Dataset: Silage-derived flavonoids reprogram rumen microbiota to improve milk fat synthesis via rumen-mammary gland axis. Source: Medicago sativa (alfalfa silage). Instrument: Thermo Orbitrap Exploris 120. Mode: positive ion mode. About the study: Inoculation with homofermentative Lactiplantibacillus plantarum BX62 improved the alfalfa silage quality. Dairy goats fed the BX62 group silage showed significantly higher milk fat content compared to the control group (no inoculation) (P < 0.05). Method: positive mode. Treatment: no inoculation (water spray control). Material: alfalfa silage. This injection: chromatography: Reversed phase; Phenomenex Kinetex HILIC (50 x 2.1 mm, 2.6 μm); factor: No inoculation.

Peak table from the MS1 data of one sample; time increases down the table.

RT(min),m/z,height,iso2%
0.02,98.9752,4.6e6,-
0.03,81.5205,7.2e6,-
0.03,98.9752,4.7e6,-
0.05,81.0169,1.6e6,-
0.05,81.5205,6.8e6,-
0.05,102.0912,7.1e6,-
0.06,98.9752,4.4e6,-
0.12,102.0912,7.1e6,-
0.13,98.9752,4.5e6,-
0.13,81.0169,1.6e6,-
0.17,81.0169,1.7e6,-
0.18,102.0912,6.0e6,-
0.19,81.5205,5.9e6,-
0.20,98.9752,4.7e6,-
0.23,98.9752,4.6e6,-
0.24,81.5205,5.6e6,-
0.24,81.0169,1.5e6,-
0.26,98.9753,4.7e6,-
0.28,101.0032,3.1e6,-
0.29,102.0912,5.8e6,-
0.29,101.0079,3.7e6,-
0.31,219.1076,6.0e6,-
0.31,319.1966,3.2e6,-
0.31,145.0345,2.9e6,-
0.31,274.9694,3.2e6,-
0.31,307.0122,2.3e6,-
0.31,317.0165,2.1e6,-
0.31,297.9856,1.9e6,-
0.32,202.0560,7.1e6,12
0.32,179.0400,7.0e6,14
0.32,179.0222,5.2e6,-
0.32,221.0692,5.0e6,-
0.32,159.0501,4.5e6,-
0.32,245.0505,4.5e6,-
0.32,321.0339,4.4e6,25
0.32,179.0763,3.4e6,-
0.32,182.0662,3.4e6,-
0.32,202.0383,2.6e6,-
0.32,244.1029,2.4e6,-
0.32,137.0295,2.3e6,-
0.32,175.0450,2.1e6,-
0.32,227.0398,1.7e6,-
0.32,363.0809,1.7e6,-
0.32,221.0329,1.6e6,-
0.32,175.0814,1.4e6,-
0.32,356.9615,1.2e6,-
0.33,469.0205,9.6e6,19
0.33,343.0211,9.6e6,-
0.33,162.0297,9.1e6,8
0.33,468.0236,8.7e6,-
0.33,343.1088,7.0e6,27
0.33,116.9858,5.9e6,-
0.33,425.0117,5.6e6,-
0.33,219.0539,5.0e6,-
0.33,200.0230,4.7e6,-
0.33,344.0222,4.4e6,-
0.33,426.0124,4.0e6,-
0.33,361.1194,3.8e6,27
0.33,345.0182,3.7e6,-
0.33,177.0432,3.0e6,-
0.33,177.0068,2.9e6,-
0.33,217.0746,2.8e6,-
0.33,263.1338,2.7e6,-
0.33,367.0209,2.3e6,-
0.33,569.0221,2.2e6,-
0.33,202.0923,2.2e6,-
0.33,385.0319,2.0e6,-
0.33,158.0124,1.9e6,-
0.33,160.0454,1.9e6,-
0.33,301.0612,1.9e6,-
0.33,176.9892,1.8e6,-
0.33,525.0122,1.8e6,-
0.33,385.0677,1.6e6,-
0.33,568.0255,1.6e6,-
0.33,219.0905,1.5e6,-
0.33,289.0614,1.5e6,-
0.33,301.0084,1.4e6,-
0.33,403.1665,1.4e6,-
0.33,185.0295,1.4e6,-
0.33,317.0935,1.3e6,-
0.33,83.0386,1.1e7,-
0.33,301.0445,1.0e7,54
0.33,97.9912,9.9e6,-
0.33,79.0178,8.6e6,-
0.33,90.5257,8.4e6,-
0.33,256.9647,8.1e6,-
0.33,166.0510,7.6e6,12
0.33,92.0253,7.5e6,-
0.33,72.0279,7.2e6,-
0.33,382.9987,6.5e6,28
0.33,340.9876,6.4e6,27
0.33,282.0135,6.3e6,14
0.33,71.5295,5.5e6,-
0.33,282.9999,5.4e6,31
0.33,482.9998,3.9e6,-
0.33,89.5448,3.4e6,-
0.33,427.0102,3.4e6,-
0.33,398.9762,3.0e6,-
0.33,484.0014,2.9e6,-
0.33,141.0395,2.9e6,-
0.33,80.5174,2.7e6,-
0.33,277.0081,2.7e6,-
0.33,95.0437,2.5e6,-
0.33,484.9982,2.4e6,-
0.33,200.0594,2.4e6,-
0.33,91.0359,2.3e6,-
0.33,70.5143,2.1e6,-
0.33,567.0236,2.1e6,-
0.33,91.0141,1.9e6,-
0.33,527.0113,1.8e6,-
0.33,247.0148,1.8e6,-
0.33,72.0091,1.7e6,-
0.33,71.5308,1.7e6,-
0.33,307.0625,1.6e6,-
0.33,94.5468,1.6e6,-
0.33,526.0135,1.6e6,-
0.33,156.0505,1.5e6,-
0.33,141.0508,1.5e6,-
0.33,549.0122,1.4e6,66
0.33,157.0344,1.4e6,-
0.33,305.0381,1.3e6,-
0.33,319.0548,1.3e6,-
0.33,265.0251,1.3e6,-
0.33,113.5315,1.3e6,-
0.33,219.0184,1.3e6,-
0.33,93.0241,1.3e6,-
0.34,75.0322,6.5e6,-
0.34,102.0218,5.8e6,-
0.34,102.5526,5.6e6,-
0.34,103.5604,4.0e6,-
0.34,91.0446,3.4e6,-
0.34,83.0168,3.1e6,-
0.34,329.1045,2.8e6,-
0.34,133.0296,2.6e6,-
0.34,315.0886,2.4e6,-
0.34,338.9643,2.2e6,-
0.34,122.5370,2.1e6,-
0.34,94.5452,2.0e6,-
0.34,422.9887,1.4e6,-
0.34,90.0281,1.3e6,-
0.34,134.0448,8.2e6,-
0.34,130.0862,8.1e6,-
0.34,229.1033,6.1e6,-
0.34,322.9867,5.4e6,40
0.34,215.0876,3.1e6,-
0.35,263.0614,5.9e6,14
0.35,148.0604,5.4e6,-
0.35,230.0511,3.3e6,-
0.35,115.0865,3.0e6,-
0.35,253.9914,2.8e6,-
0.35,249.0456,2.6e6,-
0.35,249.0284,2.3e6,-
0.36,278.9521,9.0e6,26
0.36,215.0515,7.8e6,-
0.36,271.0068,3.5e6,-
0.36,158.0298,2.9e6,-
0.36,291.9474,1.5e6,-
0.36,253.0072,1.3e6,-
0.36,114.8930,8.1e6,-
0.36,185.0687,6.4e6,-
0.36,171.0530,5.4e6,-
0.36,209.9567,5.3e6,-
0.36,376.9295,2.6e6,-
0.36,308.9631,2.3e6,-
0.36,270.9620,2.2e6,-
0.36,394.9818,1.3e6,-
0.37,171.0167,9.1e6,-
0.37,223.0246,6.7e6,-
0.37,151.9511,4.8e6,-
0.37,247.9126,4.4e6,-
0.37,234.9173,3.0e6,-
0.37,223.9723,2.8e6,-
0.37,261.9283,2.3e6,-
0.37,324.9496,2.0e6,-
0.37,242.9671,1.9e6,-
0.37,138.9383,1.9e6,-
0.37,300.9048,1.8e6,-
0.37,332.8945,1.8e6,-
0.37,167.9648,1.7e6,-
0.37,406.9401,1.7e6,-
0.37,306.9496,1.6e6,-
0.37,321.8453,1.6e6,-
0.37,212.9565,1.5e6,-
0.37,282.9054,1.4e6,-
0.38,179.9824,8.2e6,-
0.38,168.9488,3.1e6,-
0.38,396.9818,3.1e6,-
0.38,336.9605,2.8e6,-
0.38,273.1213,2.6e6,-
0.38,354.9602,2.3e6,-
0.38,378.9824,1.8e6,-
0.38,197.9755,1.8e6,-
0.38,353.9759,1.7e6,-
0.38,365.9869,1.6e6,-
0.38,189.0159,1.5e6,-
0.38,222.9883,1.5e6,-
0.38,198.0526,9.5e6,-
0.38,249.0371,7.9e6,-
0.38,191.0317,6.8e6,-
0.38,195.0862,6.4e6,-
